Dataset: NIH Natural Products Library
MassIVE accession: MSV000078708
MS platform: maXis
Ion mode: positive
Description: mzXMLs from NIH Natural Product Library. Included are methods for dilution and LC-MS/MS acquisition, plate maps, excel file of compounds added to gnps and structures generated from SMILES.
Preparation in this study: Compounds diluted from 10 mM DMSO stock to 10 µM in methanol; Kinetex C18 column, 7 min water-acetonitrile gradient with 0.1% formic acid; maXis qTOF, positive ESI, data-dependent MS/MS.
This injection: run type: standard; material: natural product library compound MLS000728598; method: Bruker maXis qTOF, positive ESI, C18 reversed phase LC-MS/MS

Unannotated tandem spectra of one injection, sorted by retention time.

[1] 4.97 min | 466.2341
Ion m/z, I(rel) [%]
130.067, 32
130.084, 52
132.082, 100
133.089, 37
159.097, 35
179.084, 28
185.065, 38
186.922, 31
187.093, 29
245.107, 34
257.104, 31
264.186, 27
269.116, 44
269.966, 32
270.108, 40
271.125, 33
298.853, 30
306.070, 29
326.128, 26
369.185, 30
447.217, 27
457.248, 29

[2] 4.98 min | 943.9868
Ion m/z, I(rel) [%]
132.083, 56
144.078, 89
158.095, 63
170.078, 76
201.107, 60
227.088, 50
229.117, 64
236.065, 53
271.134, 57
283.131, 76
320.178, 74
358.155, 66
360.181, 71
427.826, 51
480.754, 54
483.818, 81
608.768, 53
620.279, 73
637.745, 51
643.689, 51
668.814, 57
943.990, 100

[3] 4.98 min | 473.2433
Ion m/z, I(rel) [%]
115.054, 10
122.090, 8
130.065, 42
132.081, 100
133.084, 17
143.086, 9
144.080, 23
158.097, 9
171.092, 37
182.018, 8
187.087, 22
199.087, 13
200.088, 15
256.106, 8
270.116, 10
271.118, 10
283.126, 19
285.130, 8
296.130, 9
323.117, 11
330.159, 15
331.161, 9

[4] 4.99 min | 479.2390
Ion m/z, I(rel) [%]
130.064, 15
131.073, 16
131.991, 14
132.082, 100
133.084, 32
156.062, 18
158.099, 18
170.083, 16
177.103, 15
177.824, 16
184.102, 14
187.090, 19
188.094, 15
277.841, 20
278.907, 17
283.123, 27
285.133, 18
307.127, 22
309.114, 15
324.179, 17
326.121, 18
331.063, 14

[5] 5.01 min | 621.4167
Ion m/z, I(rel) [%]
106.082, 16
112.991, 12
156.086, 13
177.103, 10
178.999, 9
224.907, 8
226.953, 9
259.109, 13
281.967, 12
318.869, 10
326.797, 14
348.106, 14
412.834, 9
413.287, 11
424.826, 9
435.995, 10
455.988, 10
471.236, 9
536.694, 9
567.871, 12
619.318, 11
621.417, 100

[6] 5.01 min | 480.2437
Ion m/z, I(rel) [%]
102.008, 16
130.063, 27
130.095, 21
132.081, 100
133.085, 54
156.109, 18
157.075, 15
159.090, 22
169.081, 16
171.094, 16
184.073, 15
185.114, 16
187.084, 20
188.090, 16
213.100, 16
283.110, 16
289.131, 17
317.154, 15
323.055, 15
324.142, 15
327.157, 19
459.292, 16

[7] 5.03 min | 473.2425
Ion m/z, I(rel) [%]
105.069, 4
117.058, 5
122.097, 3
130.066, 39
131.068, 3
132.081, 100
133.084, 8
144.081, 15
154.065, 6
156.082, 5
159.092, 3
169.077, 5
171.091, 10
187.087, 6
199.087, 3
269.109, 4
271.122, 5
283.122, 12
284.129, 5
285.137, 3
295.122, 3
318.158, 2

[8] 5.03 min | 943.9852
Ion m/z, I(rel) [%]
132.084, 34
145.090, 38
159.085, 42
187.077, 33
284.130, 32
285.139, 30
289.141, 34
327.031, 33
330.164, 100
330.202, 34
346.170, 32
358.159, 34
444.216, 31
447.414, 30
471.200, 30
488.223, 42
499.195, 35
554.776, 30
590.724, 37
687.775, 36
716.730, 30
941.462, 34

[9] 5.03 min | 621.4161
Ion m/z, I(rel) [%]
107.964, 3
124.083, 5
128.018, 4
241.998, 4
271.134, 4
273.167, 3
293.005, 4
322.829, 4
343.834, 4
346.163, 4
355.216, 4
371.261, 4
389.850, 4
429.276, 4
448.459, 3
478.017, 7
491.011, 5
494.028, 4
589.690, 4
591.581, 5
596.719, 4
621.417, 100

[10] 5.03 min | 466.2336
Ion m/z, I(rel) [%]
115.981, 24
116.051, 20
122.095, 35
126.012, 16
130.064, 16
131.067, 19
132.082, 100
133.013, 21
159.094, 19
194.916, 16
233.120, 15
241.076, 18
245.105, 16
256.100, 31
269.105, 49
271.141, 16
292.052, 16
299.123, 18
308.138, 16
316.153, 25
447.212, 16
448.240, 18

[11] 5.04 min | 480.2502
Ion m/z, I(rel) [%]
96.013, 20
131.066, 18
132.078, 100
133.083, 25
143.082, 17
144.079, 36
158.094, 29
169.076, 31
171.105, 21
182.083, 17
184.094, 18
185.103, 18
187.086, 33
199.084, 29
228.825, 16
244.142, 18
259.000, 17
283.121, 26
285.037, 18
308.141, 19
330.886, 17
433.182, 17

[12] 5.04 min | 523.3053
Ion m/z, I(rel) [%]
118.056, 39
130.060, 100
136.088, 41
159.092, 45
171.084, 52
188.091, 52
209.123, 57
213.024, 61
215.156, 96
247.941, 42
264.202, 42
290.072, 47
291.868, 52
307.866, 55
322.865, 47
346.163, 39
353.029, 55
400.835, 42
413.174, 46
461.069, 45
503.938, 41
520.164, 40

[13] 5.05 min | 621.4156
Ion m/z, I(rel) [%]
139.075, 2
149.017, 1
215.121, 2
219.961, 2
235.020, 2
242.949, 2
250.924, 2
271.155, 2
328.829, 1
337.877, 1
361.179, 2
368.146, 1
372.251, 1
401.377, 2
452.819, 1
491.139, 2
531.937, 1
559.582, 1
573.948, 1
602.772, 2
607.742, 1
621.419, 100

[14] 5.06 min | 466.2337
Ion m/z, I(rel) [%]
105.072, 20
122.097, 17
130.064, 54
132.078, 100
133.085, 47
159.087, 34
232.904, 26
245.115, 20
256.104, 17
262.032, 21
264.147, 17
269.108, 47
270.119, 36
271.137, 21
272.131, 18
284.133, 19
293.114, 19
298.137, 24
299.145, 21
302.840, 23
304.140, 21
345.134, 18

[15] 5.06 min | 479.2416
Ion m/z, I(rel) [%]
107.076, 18
130.063, 34
131.069, 17
132.081, 100
159.088, 19
160.095, 18
169.075, 19
186.109, 20
187.091, 19
188.088, 20
223.090, 17
255.161, 23
257.104, 19
259.169, 20
283.902, 17
285.016, 19
290.890, 25
295.983, 19
307.122, 31
337.146, 34
344.166, 23
353.152, 19

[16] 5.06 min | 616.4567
Ion m/z, I(rel) [%]
120.050, 96
157.075, 100
175.090, 81
196.076, 53
214.269, 51
259.089, 77
274.900, 51
290.839, 55
299.304, 53
313.066, 30
320.858, 62
364.835, 57
385.070, 60
391.285, 47
404.153, 74
416.068, 74
441.836, 75
453.382, 62
453.891, 25
545.346, 68
587.256, 38
601.756, 72

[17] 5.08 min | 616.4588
Ion m/z, I(rel) [%]
117.092, 100
140.953, 57
175.141, 53
203.912, 46
232.064, 63
266.731, 44
300.894, 41
318.840, 41
321.076, 56
329.079, 46
341.947, 84
357.200, 39
386.865, 37
403.226, 31
437.876, 26
438.246, 36
452.100, 44
476.040, 36
504.095, 39
545.380, 43
587.265, 31
614.197, 27

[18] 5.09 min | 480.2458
Ion m/z, I(rel) [%]
99.968, 16
105.070, 19
117.059, 17
122.098, 17
130.067, 30
131.077, 20
132.081, 100
133.086, 18
156.087, 29
168.085, 18
170.078, 16
175.083, 16
187.088, 39
213.926, 18
264.914, 16
277.139, 17
295.152, 18
300.131, 17
308.201, 17
314.894, 17
371.200, 20
373.173, 16

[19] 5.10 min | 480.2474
Ion m/z, I(rel) [%]
130.064, 49
131.067, 19
132.080, 100
144.088, 26
156.079, 23
156.946, 21
159.100, 23
160.088, 27
171.084, 23
171.108, 22
185.110, 22
187.085, 20
213.109, 31
214.917, 20
220.104, 20
282.111, 20
285.145, 28
295.152, 26
307.147, 20
318.170, 19
333.070, 20
356.136, 20

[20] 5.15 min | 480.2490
Ion m/z, I(rel) [%]
131.067, 38
132.081, 100
133.087, 38
141.065, 38
144.092, 35
159.094, 65
168.088, 39
169.073, 33
173.065, 33
175.088, 37
189.102, 43
196.077, 35
201.063, 47
213.100, 41
217.105, 35
241.101, 35
249.841, 37
273.137, 34
285.128, 32
295.115, 42
297.141, 38
397.285, 32

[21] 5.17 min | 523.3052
Ion m/z, I(rel) [%]
115.052, 16
126.097, 14
130.064, 34
131.064, 14
132.079, 100
142.076, 16
158.821, 16
159.090, 16
186.127, 15
187.086, 17
187.134, 15
188.147, 26
191.907, 18
228.067, 14
250.181, 14
273.141, 32
286.218, 15
290.066, 14
291.162, 15
316.850, 15
329.194, 14
390.129, 15

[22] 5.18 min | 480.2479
Ion m/z, I(rel) [%]
101.015, 19
105.058, 14
115.061, 13
122.092, 16
132.080, 100
144.047, 14
158.099, 44
159.089, 16
168.082, 13
169.075, 14
185.112, 15
187.085, 18
201.066, 13
208.908, 15
276.050, 15
279.047, 13
283.121, 21
285.161, 13
293.108, 13
297.133, 25
320.164, 14
423.019, 13

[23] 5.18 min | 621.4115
Ion m/z, I(rel) [%]
115.040, 22
135.029, 31
140.073, 25
140.958, 25
170.975, 22
199.095, 22
283.118, 20
283.936, 22
323.857, 29
389.807, 24
398.854, 19
430.779, 27
444.040, 20
469.109, 19
511.040, 19
511.193, 22
536.239, 18
537.142, 28
616.805, 25
618.492, 31
619.405, 90
621.415, 100

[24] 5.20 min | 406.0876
Ion m/z, I(rel) [%]
97.079, 19
98.031, 17
104.864, 30
122.996, 30
124.862, 16
143.083, 17
148.876, 16
176.137, 16
185.087, 19
199.081, 19
213.091, 23
223.926, 25
227.071, 100
228.078, 37
241.082, 46
269.079, 63
270.103, 23
274.112, 20
291.065, 61
310.087, 28
312.131, 21
341.255, 17

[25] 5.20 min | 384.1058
Ion m/z, I(rel) [%]
98.009, 12
113.847, 8
122.045, 11
127.056, 8
141.067, 8
153.077, 9
171.082, 13
177.005, 8
198.060, 9
199.070, 8
199.104, 10
219.136, 8
222.867, 9
224.149, 9
227.072, 100
227.127, 13
228.076, 20
229.074, 9
241.084, 16
241.945, 9
269.082, 14
346.908, 8

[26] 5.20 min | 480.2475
Ion m/z, I(rel) [%]
118.056, 35
122.093, 38
123.102, 41
130.062, 66
132.081, 100
144.090, 45
146.061, 60
156.089, 36
159.096, 38
168.081, 41
170.091, 37
174.088, 42
187.091, 49
188.230, 37
201.069, 80
213.099, 41
214.109, 37
244.105, 37
285.134, 41
297.142, 40
307.127, 47
337.201, 36

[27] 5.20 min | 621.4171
Ion m/z, I(rel) [%]
184.135, 25
223.021, 27
252.836, 16
256.833, 30
257.107, 28
259.891, 17
295.166, 30
297.880, 27
320.876, 23
345.145, 25
347.008, 22
379.095, 25
390.864, 34
406.106, 21
437.805, 26
579.114, 25
589.255, 21
605.346, 19
613.827, 34
617.522, 19
619.065, 34
619.399, 100

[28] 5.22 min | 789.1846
Ion m/z, I(rel) [%]
138.017, 13
154.200, 10
202.995, 11
227.072, 41
258.923, 16
269.081, 15
270.088, 14
291.063, 100
293.073, 13
309.068, 10
322.118, 10
339.926, 13
406.089, 98
407.086, 22
436.793, 11
440.887, 12
507.756, 10
526.735, 11
538.143, 10
601.210, 10
639.716, 10
697.970, 11

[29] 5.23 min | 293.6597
Ion m/z, I(rel) [%]
106.070, 33
107.968, 33
118.942, 24
129.110, 27
130.065, 100
131.073, 24
132.077, 75
156.886, 21
206.982, 28
218.109, 29
219.100, 25
222.133, 33
223.115, 30
233.020, 23
233.123, 29
234.112, 22
234.134, 28
237.146, 30
244.105, 25
247.124, 37
249.147, 22
261.138, 30

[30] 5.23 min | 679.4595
Ion m/z, I(rel) [%]
208.916, 14
262.951, 25
291.063, 16
312.183, 11
359.109, 21
368.917, 18
407.095, 16
417.246, 17
422.834, 11
422.875, 14
424.957, 19
434.873, 14
440.119, 13
472.822, 22
487.331, 20
493.767, 20
496.760, 22
537.400, 20
548.693, 17
563.033, 12
627.876, 14
679.464, 100

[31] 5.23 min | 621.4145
Ion m/z, I(rel) [%]
157.899, 39
169.912, 43
227.082, 41
232.103, 28
261.121, 24
283.091, 35
291.064, 35
374.817, 39
378.873, 29
384.762, 30
410.831, 39
416.043, 36
434.168, 32
443.864, 27
505.749, 42
508.353, 32
534.097, 28
543.331, 29
573.142, 25
599.210, 29
619.399, 33
621.409, 100

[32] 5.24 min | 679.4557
Ion m/z, I(rel) [%]
113.149, 9
117.094, 8
158.962, 8
160.194, 8
177.829, 10
201.038, 7
300.924, 8
327.139, 6
329.859, 8
334.902, 10
406.088, 7
449.226, 6
483.100, 9
530.845, 8
548.628, 6
553.038, 7
554.218, 8
557.442, 7
615.090, 9
615.125, 6
616.290, 7
679.465, 100

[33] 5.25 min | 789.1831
Ion m/z, I(rel) [%]
167.964, 20
227.068, 37
228.067, 21
229.078, 27
241.088, 21
246.755, 23
271.085, 19
287.124, 19
291.067, 66
292.057, 25
299.166, 18
406.089, 100
407.100, 38
409.839, 19
424.083, 20
468.263, 25
472.961, 22
541.936, 19
557.230, 18
594.057, 19
685.793, 18
692.052, 19

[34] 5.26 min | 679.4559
Ion m/z, I(rel) [%]
121.090, 3
125.107, 3
132.085, 2
188.096, 3
235.066, 3
273.163, 2
292.957, 2
296.871, 2
391.663, 3
393.351, 2
452.747, 3
471.918, 2
501.274, 2
512.309, 2
567.083, 2
569.603, 3
605.683, 2
617.724, 2
631.327, 2
659.173, 3
676.625, 2
679.460, 100

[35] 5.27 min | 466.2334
Ion m/z, I(rel) [%]
99.120, 33
101.921, 38
103.052, 31
115.054, 30
122.098, 59
130.066, 100
132.081, 76
133.089, 39
145.894, 32
159.095, 62
169.075, 55
171.063, 31
171.889, 35
187.087, 38
242.096, 34
243.101, 34
269.115, 47
275.111, 38
299.121, 31
311.122, 40
318.151, 31
323.108, 31

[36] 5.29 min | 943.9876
Ion m/z, I(rel) [%]
108.905, 100
242.100, 73
254.036, 75
317.984, 75
327.139, 67
332.147, 69
338.280, 95
343.045, 75
384.851, 75
409.195, 73
426.986, 76
453.908, 71
510.981, 71
546.830, 78
556.681, 73
577.123, 82
673.971, 75
693.440, 69
699.075, 71
718.874, 73
840.513, 65
908.678, 71

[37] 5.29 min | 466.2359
Ion m/z, I(rel) [%]
122.093, 28
123.099, 23
130.065, 42
131.064, 25
132.081, 58
133.079, 22
136.928, 25
159.089, 100
159.122, 23
160.083, 27
171.089, 23
174.054, 25
189.108, 26
247.120, 27
269.103, 25
271.126, 23
285.117, 23
291.138, 27
302.151, 26
322.136, 31
370.157, 28
409.187, 23

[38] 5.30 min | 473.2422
Ion m/z, I(rel) [%]
122.093, 32
130.065, 69
132.064, 28
132.083, 53
133.083, 68
140.960, 31
158.095, 30
159.992, 31
171.092, 48
180.093, 36
187.089, 35
188.094, 33
198.856, 28
227.067, 33
240.909, 33
255.966, 33
263.061, 35
271.134, 29
283.131, 100
285.131, 36
286.147, 39
345.190, 32

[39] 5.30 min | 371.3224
Ion m/z, I(rel) [%]
131.085, 13
158.072, 8
187.093, 13
193.103, 11
198.882, 10
199.126, 5
203.918, 6
208.063, 11
227.072, 10
228.232, 11
236.154, 12
238.868, 15
247.945, 10
262.200, 10
268.262, 100
269.274, 21
270.263, 9
276.830, 7
312.194, 13
351.273, 11
369.229, 15
369.434, 10

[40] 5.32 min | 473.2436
Ion m/z, I(rel) [%]
107.966, 29
120.061, 37
126.155, 32
130.061, 52
132.080, 100
133.979, 38
135.001, 37
152.989, 29
154.086, 48
171.089, 27
172.093, 30
184.965, 26
205.164, 31
237.940, 31
239.878, 27
283.114, 30
285.131, 34
356.145, 40
382.991, 37
386.286, 28
445.152, 24
471.214, 25

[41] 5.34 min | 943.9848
Ion m/z, I(rel) [%]
112.087, 40
176.986, 36
198.825, 37
231.107, 38
255.899, 33
265.965, 43
268.258, 38
315.851, 45
386.137, 41
438.779, 34
457.839, 36
510.927, 38
592.685, 44
596.121, 34
614.942, 35
655.040, 33
660.220, 35
675.822, 35
684.121, 34
746.113, 37
914.591, 38
943.981, 100

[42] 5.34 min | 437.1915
Ion m/z, I(rel) [%]
107.964, 28
116.049, 24
130.066, 32
132.082, 89
147.113, 37
156.079, 43
157.969, 26
217.075, 37
250.171, 46
304.133, 28
309.135, 16
321.104, 33
329.877, 35
357.211, 26
362.864, 11
369.181, 17
369.759, 14
393.908, 20
412.426, 24
437.186, 100

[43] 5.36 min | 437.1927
Ion m/z, I(rel) [%]
117.057, 5
118.063, 5
120.080, 6
127.941, 5
130.066, 5
132.081, 18
133.077, 5
144.080, 9
153.075, 5
219.086, 7
244.136, 6
252.902, 5
255.120, 4
303.124, 15
319.057, 5
330.405, 6
356.110, 5
359.381, 6
363.088, 5
407.160, 6
433.153, 5
437.195, 100

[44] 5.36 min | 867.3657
Ion m/z, I(rel) [%]
107.976, 3
122.888, 3
207.128, 3
232.280, 3
277.742, 3
281.189, 3
295.152, 3
300.362, 3
318.073, 4
332.935, 4
390.955, 3
437.187, 7
437.239, 3
438.200, 3
438.830, 3
453.168, 100
453.828, 3
454.059, 3
454.172, 29
455.170, 17
710.107, 3
793.769, 3

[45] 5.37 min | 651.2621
Ion m/z, I(rel) [%]
129.853, 30
130.930, 26
175.950, 21
216.097, 33
227.067, 33
228.072, 43
241.089, 28
242.100, 24
269.081, 80
270.097, 28
274.181, 21
319.100, 29
426.148, 24
437.193, 100
437.276, 32
438.199, 53
455.207, 18
493.153, 27
549.333, 22
555.367, 23
565.143, 18
567.060, 20

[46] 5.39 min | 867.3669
Ion m/z, I(rel) [%]
187.058, 9
256.055, 9
270.781, 7
271.095, 8
329.249, 8
335.792, 9
419.152, 9
437.189, 14
438.230, 7
443.085, 7
450.950, 7
452.862, 7
453.165, 100
454.170, 28
455.171, 9
455.841, 12
491.811, 8
499.187, 7
538.181, 9
566.132, 9
599.119, 7
722.578, 13

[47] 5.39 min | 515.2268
Ion m/z, I(rel) [%]
117.055, 37
118.064, 21
119.066, 14
120.044, 13
128.053, 12
130.064, 51
131.070, 23
132.082, 19
146.060, 48
147.064, 19
148.035, 18
148.076, 100
149.080, 20
156.040, 19
171.212, 13
174.058, 73
193.095, 26
195.091, 13
203.967, 14
263.129, 13
305.133, 18
437.190, 24

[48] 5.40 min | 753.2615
Ion m/z, I(rel) [%]
107.966, 17
156.946, 18
243.943, 21
278.207, 19
321.230, 19
323.065, 22
323.085, 19
339.061, 27
362.926, 17
371.342, 18
378.894, 19
437.192, 29
453.172, 100
454.169, 42
455.059, 19
455.169, 35
456.169, 32
458.799, 16
483.823, 16
550.090, 19
640.921, 16
691.278, 20

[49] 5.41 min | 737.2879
Ion m/z, I(rel) [%]
276.146, 3
284.084, 4
300.701, 4
303.115, 4
309.074, 6
310.069, 6
312.891, 4
323.086, 7
325.751, 4
325.852, 4
350.136, 23
350.744, 4
354.909, 4
358.386, 5
362.315, 4
435.194, 27
436.195, 6
436.827, 4
437.193, 100
438.196, 48
439.198, 14
495.153, 4

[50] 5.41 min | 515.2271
Ion m/z, I(rel) [%]
113.105, 7
118.064, 9
130.050, 7
130.066, 12
132.082, 15
133.090, 7
143.894, 7
146.061, 46
147.066, 12
148.038, 12
148.076, 100
149.077, 28
158.061, 11
174.056, 66
175.058, 21
175.092, 7
193.100, 13
202.049, 19
203.064, 8
259.128, 7
305.133, 13
314.146, 8

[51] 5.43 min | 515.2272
Ion m/z, I(rel) [%]
103.054, 11
112.946, 12
117.061, 10
118.066, 25
119.064, 10
128.049, 10
130.066, 37
132.079, 10
146.061, 60
148.044, 15
148.077, 100
149.078, 13
150.081, 10
156.047, 19
159.070, 10
174.055, 82
175.058, 17
193.097, 11
202.050, 18
305.134, 11
311.144, 10
389.237, 11

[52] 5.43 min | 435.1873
Ion m/z, I(rel) [%]
107.966, 30
117.057, 43
132.083, 43
156.084, 32
156.891, 25
158.077, 35
228.066, 30
229.081, 22
268.095, 50
291.050, 21
303.114, 26
307.248, 24
308.128, 42
309.079, 67
309.114, 35
310.085, 30
332.132, 31
333.120, 27
350.132, 100
351.144, 51
392.310, 29
405.812, 23

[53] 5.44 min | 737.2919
Ion m/z, I(rel) [%]
162.175, 13
202.024, 13
269.087, 14
273.085, 13
274.966, 13
300.756, 14
310.088, 17
323.077, 17
324.108, 12
326.887, 16
346.152, 15
351.138, 21
395.993, 13
435.191, 25
436.303, 15
437.197, 100
438.195, 14
439.195, 13
474.781, 18
565.124, 13
588.777, 12
657.131, 14

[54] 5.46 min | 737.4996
Ion m/z, I(rel) [%]
140.958, 6
202.253, 7
224.913, 7
231.113, 7
300.869, 8
332.920, 12
333.236, 6
350.159, 7
379.029, 7
382.174, 7
418.011, 6
474.903, 6
504.157, 7
548.200, 8
572.676, 7
573.253, 6
595.878, 8
611.423, 7
645.008, 7
700.376, 6
735.507, 10
737.502, 100

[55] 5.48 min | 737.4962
Ion m/z, I(rel) [%]
175.030, 5
175.111, 6
314.918, 4
322.243, 5
323.216, 5
347.935, 6
373.923, 5
389.264, 5
404.301, 5
419.946, 5
423.325, 4
437.809, 6
490.910, 4
503.965, 5
508.914, 5
525.877, 5
565.137, 5
605.154, 6
674.364, 5
711.433, 8
732.826, 5
737.500, 100

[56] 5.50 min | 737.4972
Ion m/z, I(rel) [%]
107.972, 3
264.976, 3
323.102, 3
347.902, 3
350.137, 4
382.766, 4
385.985, 3
437.203, 6
437.239, 4
444.703, 3
445.186, 4
453.078, 3
513.748, 3
550.995, 3
563.247, 3
565.611, 4
567.701, 4
604.827, 3
689.730, 4
704.158, 3
735.885, 4
737.499, 100

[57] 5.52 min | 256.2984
Ion m/z, I(rel) [%]
100.991, 13
101.949, 21
109.996, 19
111.929, 7
142.071, 18
151.004, 15
168.055, 15
178.917, 16
180.085, 22
207.779, 4
214.054, 23
216.088, 19
221.900, 15
247.118, 20
256.297, 100

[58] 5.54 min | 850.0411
Ion m/z, I(rel) [%]
128.954, 28
227.064, 24
237.968, 29
238.134, 25
304.203, 26
326.959, 28
372.171, 23
388.049, 27
427.217, 36
430.932, 24
437.187, 100
437.755, 25
469.851, 40
482.830, 27
544.149, 26
552.061, 25
563.980, 29
577.234, 27
654.832, 25
703.725, 27
791.449, 25
808.044, 45

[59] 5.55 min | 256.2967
Ion m/z, I(rel) [%]
134.937, 44
142.073, 41
145.076, 48
156.027, 36
158.939, 42
170.109, 49
171.957, 52
186.930, 28
213.065, 35
220.925, 40
222.938, 10
233.755, 5
237.901, 35
241.042, 41
256.300, 100

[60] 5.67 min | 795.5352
Ion m/z, I(rel) [%]
175.149, 23
210.259, 14
216.994, 21
254.989, 21
256.090, 18
270.984, 16
275.898, 15
305.061, 16
334.885, 12
342.065, 25
377.860, 23
414.867, 19
423.978, 21
463.127, 14
463.209, 19
488.053, 18
512.716, 14
566.142, 15
646.617, 15
661.823, 13
737.473, 15
795.536, 100

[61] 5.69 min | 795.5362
Ion m/z, I(rel) [%]
126.055, 8
148.006, 7
158.967, 7
193.823, 7
278.203, 7
313.222, 10
323.170, 8
352.910, 6
353.127, 8
361.846, 7
369.167, 7
396.881, 9
398.866, 8
413.276, 7
445.274, 7
461.180, 7
473.806, 8
567.980, 8
611.158, 8
659.552, 8
762.524, 8
795.546, 100

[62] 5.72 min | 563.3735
Ion m/z, I(rel) [%]
163.073, 56
228.069, 59
244.096, 78
262.087, 57
270.915, 48
284.919, 63
307.262, 61
313.898, 65
323.216, 87
332.862, 72
337.132, 70
337.168, 69
343.141, 56
382.139, 63
388.833, 67
452.934, 100
456.087, 63
457.133, 81
463.260, 52
498.155, 98
524.126, 63
563.377, 83

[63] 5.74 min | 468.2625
Ion m/z, I(rel) [%]
105.066, 24
130.068, 22
131.023, 22
132.083, 16
162.066, 22
173.016, 19
187.082, 14
221.106, 23
257.104, 14
262.086, 59
263.087, 22
328.894, 22
338.116, 22
343.179, 100
343.768, 20
345.190, 18
345.223, 28
346.797, 27
355.134, 19
392.137, 17
411.190, 20
423.223, 16
